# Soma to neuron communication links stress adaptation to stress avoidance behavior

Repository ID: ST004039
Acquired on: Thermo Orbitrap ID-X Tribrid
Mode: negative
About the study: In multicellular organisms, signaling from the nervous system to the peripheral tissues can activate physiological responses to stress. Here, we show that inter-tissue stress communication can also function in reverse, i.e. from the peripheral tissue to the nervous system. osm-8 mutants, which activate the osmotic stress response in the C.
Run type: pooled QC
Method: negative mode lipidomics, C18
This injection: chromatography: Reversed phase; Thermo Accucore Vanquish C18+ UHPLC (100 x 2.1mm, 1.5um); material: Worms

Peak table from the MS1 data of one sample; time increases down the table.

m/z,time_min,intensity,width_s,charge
285.2709,17.05,7.8e4,17,-
656.5104,17.05,6.3e4,8,-
629.4911,17.05,4.4e4,6,-
798.6004,17.07,1.3e5,8,1
305.0229,17.07,5.1e4,9,-
714.6246,17.10,3.8e5,6,1
708.6141,17.12,2.6e5,9,1
768.5904,17.12,1.5e5,6,1
834.6005,17.12,1.2e5,6,-
741.5675,17.12,8.8e4,6,-
854.5877,17.15,3.6e5,8,1
828.3911,17.15,3.1e5,6,-
742.3319,17.15,2.9e5,8,-
866.3372,17.15,2.8e5,8,1
746.5699,17.15,2.4e5,6,-
670.5988,17.15,2.0e5,8,1
884.6734,17.15,1.4e5,9,-
842.6706,17.15,8.5e4,11,-
301.0927,17.15,6.2e4,27,-
1396.1696,17.17,3.1e5,6,1
847.6896,17.17,2.1e5,9,1
432.9531,17.17,5.1e4,55,-
810.6010,17.20,3.7e5,8,1
592.5666,17.20,3.6e5,6,-
714.5879,17.20,2.6e5,9,1
665.5830,17.20,2.4e5,6,-
443.2472,17.20,1.8e5,6,-
900.6682,17.20,1.7e5,11,1
281.1757,17.20,5.0e4,23,-
392.2004,17.20,4.4e4,14,-
796.6292,17.22,3.5e5,12,1
906.8478,17.22,3.2e5,9,1
711.5886,17.22,2.4e5,9,1
810.6458,17.22,2.0e5,6,-
740.6039,17.22,1.9e5,8,-
1282.1381,17.22,1.9e5,6,-
752.6033,17.22,1.8e5,8,1
706.6095,17.22,1.8e5,6,-
709.6344,17.22,1.6e5,6,-
712.6087,17.22,1.6e5,6,-
754.6185,17.22,1.5e5,6,-
416.0216,17.22,1.4e5,21,-
882.7029,17.22,1.4e5,6,-
705.5669,17.22,1.3e5,9,-
862.6529,17.22,1.3e5,6,1
838.6764,17.22,1.2e5,6,-
780.6357,17.22,1.1e5,8,-
641.0902,17.22,1.1e5,283,-
762.5913,17.22,1.1e5,6,-
752.6398,17.22,9.1e4,6,-
561.2913,17.22,6.9e4,62,-
332.1430,17.22,6.1e4,53,-
295.1186,17.22,5.7e4,47,-
805.6162,17.25,3.2e5,6,1
698.5931,17.25,2.9e5,8,1
878.8164,17.25,2.2e5,6,1
710.5934,17.25,2.0e5,8,-
786.6084,17.25,1.6e5,6,-
599.5255,17.25,1.3e5,8,-
696.5772,17.25,1.0e5,6,-
717.5670,17.28,4.0e5,11,-
730.5468,17.28,1.8e5,17,-
877.6998,17.28,1.2e5,12,-
904.7080,17.30,3.7e5,6,-
941.6921,17.30,2.1e5,6,-
822.6005,17.30,1.9e5,6,-
742.6194,17.30,9.9e4,12,-
690.5800,17.33,3.2e5,6,1
776.6394,17.33,1.8e5,6,-
815.5892,17.33,1.8e5,6,-
513.4884,17.33,1.5e5,6,-
892.7149,17.33,1.1e5,12,-
355.1759,17.33,8.9e4,58,-
325.3111,17.33,4.4e4,21,-
758.6144,17.35,4.2e5,8,1
768.5914,17.35,3.6e5,8,1
708.6140,17.35,3.0e5,9,1
921.7266,17.35,2.0e5,6,-
407.1919,17.35,1.2e5,165,-
817.6554,17.35,1.1e5,11,-
731.5958,17.35,8.9e4,11,-
390.1846,17.35,7.0e4,21,-
413.1814,17.35,6.8e4,107,-
744.6353,17.35,6.2e4,8,-
427.2697,17.35,5.2e4,26,-
547.3120,17.35,5.0e4,26,-
680.5825,17.38,3.1e5,8,-
934.6972,17.38,2.9e5,8,-
341.2329,17.38,1.0e5,30,-
475.2180,17.38,9.3e4,30,-
443.2283,17.38,8.1e4,53,-
517.3014,17.38,6.6e4,59,-
257.1756,17.38,6.5e4,58,-
575.3071,17.38,6.2e4,29,-
347.2072,17.38,6.1e4,32,-
305.1240,17.38,5.9e4,26,-
397.2228,17.38,5.8e4,56,-
349.1864,17.38,5.7e4,21,-
418.2159,17.38,5.6e4,52,-
399.2748,17.38,5.3e4,140,-
855.5940,17.38,5.2e4,6,-
501.2338,17.38,5.2e4,21,-
453.2338,17.38,5.0e4,55,-
421.2438,17.38,4.8e4,24,-
455.2646,17.38,4.8e4,14,-
267.1600,17.38,4.6e4,18,-
330.1637,17.38,4.5e4,27,-
427.2333,17.38,4.4e4,55,-
397.2591,17.38,4.4e4,23,-
826.5933,17.40,3.1e5,9,1
824.5778,17.40,2.1e5,8,-
1000.7355,17.40,1.1e5,8,-
459.2596,17.40,1.0e5,110,-
974.7185,17.40,9.4e4,8,-
533.2965,17.40,7.7e4,108,-
327.2176,17.40,7.5e4,56,-
471.2232,17.40,6.9e4,58,-
443.2648,17.40,6.7e4,139,-
533.2600,17.40,6.3e4,101,-
385.2592,17.40,6.1e4,175,-
447.2595,17.40,6.1e4,55,-
463.2545,17.40,6.0e4,32,-
353.1965,17.40,5.7e4,55,-
355.2123,17.40,5.6e4,26,-
274.1376,17.40,5.6e4,29,-
441.3218,17.40,5.5e4,55,-
475.2908,17.40,5.5e4,43,-
399.1656,17.40,5.3e4,27,-
367.2850,17.40,5.2e4,24,-
299.2226,17.40,5.0e4,56,-
479.2493,17.40,4.8e4,50,-
441.2490,17.40,4.8e4,26,-
341.2694,17.40,4.7e4,23,-
535.3121,17.40,4.7e4,55,-
474.2858,17.40,4.6e4,8,-
413.2904,17.40,4.6e4,32,-
413.2541,17.40,4.3e4,24,-
515.2494,17.40,4.3e4,38,-
667.5514,17.43,4.0e5,11,1
750.5903,17.43,1.6e5,5,-
461.2026,17.43,8.9e4,26,-
461.2753,17.43,7.6e4,111,-
318.1638,17.43,6.2e4,29,-
471.2596,17.43,6.1e4,81,-
401.2540,17.43,6.1e4,58,-
383.1707,17.43,6.1e4,70,-
515.2858,17.43,5.7e4,52,-
343.2486,17.43,5.6e4,52,-
403.2698,17.43,5.6e4,55,-
297.1706,17.43,5.5e4,24,-
339.2537,17.43,5.2e4,20,-
299.2590,17.43,5.0e4,27,-
441.2126,17.43,4.9e4,27,-
499.2544,17.43,4.5e4,11,-
454.1928,17.43,4.4e4,17,-
294.1789,17.43,4.4e4,18,-
413.3268,17.43,4.4e4,18,-
445.2803,17.43,4.3e4,17,-
888.6692,17.45,2.4e5,9,-
971.7027,17.45,2.4e5,8,1
405.1762,17.45,1.2e5,108,-
301.2019,17.45,7.1e4,58,-
892.6763,17.45,6.7e4,6,-
425.3268,17.45,5.5e4,56,-
862.6526,17.45,5.2e4,6,-
371.2436,17.45,5.0e4,32,-
880.6036,17.48,1.9e5,6,-
737.6295,17.48,1.4e5,6,1
255.0873,17.48,1.1e5,30,-
459.2230,17.48,9.3e4,56,-
267.1237,17.48,7.5e4,56,-
271.0822,17.48,5.7e4,27,-
760.5852,17.50,3.3e5,8,1
757.6221,17.50,3.0e5,8,-
844.6863,17.50,2.1e5,6,-
986.7111,17.50,1.5e5,9,1
655.5065,17.50,6.0e4,8,-
369.1552,17.50,5.3e4,30,-
741.5668,17.50,5.0e4,8,-
730.5472,17.55,1.9e5,6,-
1003.7287,17.55,8.8e4,8,1
672.5699,17.58,3.7e5,8,1
796.5754,17.58,2.8e5,8,-
758.6282,17.58,1.7e5,8,1
783.5916,17.58,1.1e5,6,-
417.1763,17.58,8.2e4,55,-
682.5259,17.58,6.5e4,9,-
281.1394,17.58,5.9e4,47,-
788.3780,17.58,5.3e4,8,-
391.2334,17.58,4.6e4,35,-
485.2752,17.58,4.3e4,20,-
908.5960,17.61,1.2e5,11,-
787.6323,17.61,1.0e5,6,-
807.5856,17.61,9.9e4,6,-
277.1292,17.61,6.7e4,55,-
787.3764,17.61,6.1e4,12,-
334.1587,17.61,4.9e4,30,-
411.3475,17.61,4.6e4,18,-
705.5673,17.63,2.0e5,8,1
369.2642,17.63,6.5e4,23,-
657.5785,17.66,3.9e5,6,1
841.6398,17.66,3.3e5,6,-
754.5650,17.66,1.3e5,6,-
848.6163,17.66,1.0e5,6,-
769.6191,17.68,2.7e5,5,-
687.5571,17.68,2.0e5,5,-
889.6721,17.68,2.0e5,11,1
856.6871,17.68,1.8e5,6,-
782.6087,17.68,1.3e5,6,-
988.7362,17.68,1.2e5,6,1
722.6301,17.68,1.1e5,6,-
687.5885,17.71,3.1e5,6,1
624.5928,17.71,2.8e5,6,1
868.6037,17.71,2.6e5,6,1
692.6197,17.71,6.1e4,17,-
591.3383,17.71,4.3e4,30,-
824.6164,17.73,4.2e5,6,-
838.5930,17.73,2.1e5,8,1
737.6294,17.73,2.0e5,6,1
509.2603,17.73,5.2e4,58,-
752.6401,17.76,2.9e5,8,1
766.6552,17.76,2.0e5,6,1
890.8533,17.76,1.8e5,6,1
694.5980,17.76,1.2e5,6,-
764.5703,17.76,8.3e4,6,-
349.1500,17.76,6.4e4,143,-
766.6169,17.76,6.3e4,8,-
680.5828,17.76,6.2e4,12,-
471.2960,17.76,4.6e4,14,-
861.7054,17.78,3.0e5,9,1
649.5889,17.78,2.9e5,6,-
782.6507,17.78,2.9e5,8,1
712.6088,17.78,1.7e5,6,-
796.6661,17.78,1.6e5,8,1
756.5430,17.78,1.6e5,6,-
724.6092,17.78,1.3e5,6,-
725.6053,17.78,1.1e5,6,-
740.6403,17.78,8.8e4,8,-
289.9925,17.78,8.3e4,158,-
427.1970,17.78,6.1e4,53,-
455.2283,17.78,5.6e4,43,-
559.3121,17.78,5.1e4,43,-
591.3021,17.78,4.7e4,26,-
530.4654,17.78,4.3e4,12,-
313.0783,17.81,3.3e5,8,-
786.5534,17.81,1.8e5,6,1
920.8631,17.81,1.4e5,6,-
803.5795,17.81,1.2e5,11,-
297.0470,17.81,1.1e5,6,-
696.5411,17.81,9.9e4,9,-
387.2384,17.83,6.9e4,56,-
280.2361,17.83,5.5e4,177,-
360.1741,17.83,4.7e4,53,-
755.6395,17.86,1.8e5,5,-
727.5720,17.86,1.3e5,6,-
669.5229,17.86,5.8e4,6,-
325.2747,17.86,5.7e4,14,-
309.2797,17.86,5.1e4,64,-
355.2123,17.86,4.9e4,26,-
814.6771,17.88,3.2e5,6,1
818.5784,17.88,2.1e5,6,-
842.6713,17.88,1.6e5,6,-
744.6352,17.88,1.4e5,6,-
906.7323,17.88,1.4e5,11,-
714.6248,17.88,1.2e5,6,-
955.7081,17.88,5.5e4,8,-
427.2698,17.88,5.3e4,20,-
313.2019,17.88,5.2e4,23,-
371.2799,17.88,5.0e4,58,-
369.9970,17.88,4.8e4,21,-
501.2336,17.88,4.7e4,21,-
507.2446,17.88,4.6e4,17,-
968.7006,17.91,3.5e5,6,1
667.5515,17.91,3.1e5,8,1
889.6720,17.91,2.5e5,6,1
868.6036,17.91,2.3e5,8,-
862.6530,17.91,1.3e5,8,1
840.6087,17.91,1.1e5,6,-
389.2907,17.91,8.0e4,58,-
545.2601,17.91,4.6e4,21,-
926.7234,17.91,4.5e4,11,-
411.3477,17.91,4.3e4,102,-
687.5565,17.94,2.6e5,8,1
620.5618,17.94,1.2e5,8,-
434.2109,17.94,4.7e4,52,-
902.6848,17.96,1.6e5,9,-
876.6676,17.96,5.1e4,6,-
812.6167,17.99,2.1e5,8,1
985.7188,17.99,2.1e5,9,1
906.6913,17.99,7.3e4,6,-
314.0098,17.99,5.1e4,21,-
339.1810,17.99,4.8e4,46,-
470.1877,17.99,4.6e4,14,-
720.5861,17.99,4.6e4,8,-
1067.7229,17.99,4.4e4,8,-
437.4361,18.01,2.4e5,8,-
858.7023,18.01,2.3e5,6,-
1000.7267,18.01,1.7e5,6,1
774.6010,18.01,1.2e5,6,-
1014.7518,18.01,6.2e4,6,-
290.9687,18.01,6.0e4,12,-
283.2550,18.01,4.6e4,6,-
450.1976,18.01,4.3e4,8,-
743.5826,18.04,1.5e5,6,-
787.3763,18.04,5.4e4,11,-
494.2235,18.04,4.7e4,24,-
935.7421,18.06,1.8e5,9,1
420.2318,18.06,4.6e4,20,-
726.6243,18.09,1.8e5,8,-
978.7511,18.09,1.2e5,6,-
457.2440,18.09,9.2e4,127,-
549.2915,18.09,6.2e4,159,-
318.1638,18.09,6.0e4,23,-
575.3070,18.09,5.5e4,23,-
387.2748,18.09,5.4e4,23,-
371.2436,18.09,5.3e4,21,-
300.1532,18.09,4.6e4,11,-
708.5866,18.11,8.0e4,8,-
501.3067,18.11,4.8e4,21,-
367.2850,18.11,4.7e4,23,-
862.6317,18.14,6.1e4,6,-
443.1919,18.14,5.6e4,55,-
473.2023,18.14,5.4e4,24,-
297.1706,18.14,5.1e4,21,-
447.1867,18.14,4.9e4,18,-
385.1500,18.14,4.4e4,23,-
663.5566,18.17,3.7e5,8,-
608.5970,18.17,3.7e5,6,-
768.5803,18.17,3.6e5,6,-
730.6346,18.17,2.5e5,8,-
750.6219,18.17,1.5e5,6,-
303.1811,18.17,9.9e4,202,-
303.1084,18.17,9.4e4,87,-
461.2025,18.17,8.6e4,58,-
602.5514,18.17,8.6e4,6,-
339.1446,18.17,8.0e4,58,-
253.1082,18.17,7.5e4,143,-
337.2358,18.17,7.3e4,55,-
432.9532,18.17,5.9e4,26,-
782.6505,18.17,4.9e4,6,-
683.1006,18.17,4.3e4,18,-
736.6456,18.19,3.3e5,9,1
644.5751,18.19,2.9e5,6,1
833.6477,18.19,2.2e5,6,-
882.6190,18.19,2.1e5,8,1
654.6039,18.19,1.0e5,6,-
903.6883,18.19,9.7e4,20,-
316.1481,18.19,5.6e4,143,-
770.6058,18.22,1.8e5,6,1
940.7380,18.22,6.5e4,9,-
270.2518,18.22,5.1e4,26,-
305.1240,18.22,4.8e4,18,-
454.1926,18.22,4.4e4,98,-
297.0470,18.24,2.4e5,6,-
952.7358,18.24,1.2e5,11,-
481.2287,18.24,6.2e4,119,-
469.2288,18.24,5.4e4,56,-
254.2205,18.24,4.3e4,55,-
917.7316,18.27,3.5e5,9,1
620.5969,18.27,3.3e5,6,-
906.8476,18.27,3.2e5,6,1
693.6139,18.27,2.7e5,6,-
738.6245,18.27,1.7e5,12,-
875.7203,18.27,9.1e4,8,-
321.1918,18.27,4.9e4,23,-
435.2596,18.27,4.5e4,44,-
726.6238,18.29,3.5e5,8,1
800.5686,18.29,3.1e5,6,-
714.6524,18.29,2.8e5,5,-
742.6192,18.29,2.8e5,6,-
810.6823,18.29,2.4e5,8,-
739.6201,18.29,2.3e5,6,-
811.6849,18.29,2.2e5,6,-
874.6347,18.29,2.2e5,6,-
734.6406,18.29,2.1e5,6,-
740.6402,18.29,1.5e5,6,-
656.5751,18.29,1.5e5,8,-
1334.2420,18.29,1.2e5,5,-
285.0980,18.29,1.1e5,24,-
936.8873,18.29,1.0e5,6,-
768.6357,18.29,9.5e4,9,-
491.2855,18.29,7.6e4,18,-
419.2647,18.29,7.2e4,49,-
334.1588,18.29,5.9e4,38,-
271.0823,18.29,5.9e4,117,-
330.1638,18.29,5.7e4,72,-
325.1291,18.29,5.2e4,149,-
547.3121,18.29,5.1e4,78,-
301.0928,18.29,5.1e4,55,-
507.2444,18.29,4.9e4,14,-
780.5817,18.32,2.2e5,6,-
416.0216,18.32,1.2e5,23,-
373.2228,18.32,9.3e4,127,-
501.2702,18.32,6.7e4,69,-
824.6601,18.34,3.6e5,11,1
393.2126,18.34,4.7e4,171,-
842.6170,18.37,3.8e5,6,1
840.6911,18.37,2.3e5,6,1
451.4517,18.37,2.1e5,5,-
983.7187,18.37,1.2e5,11,-
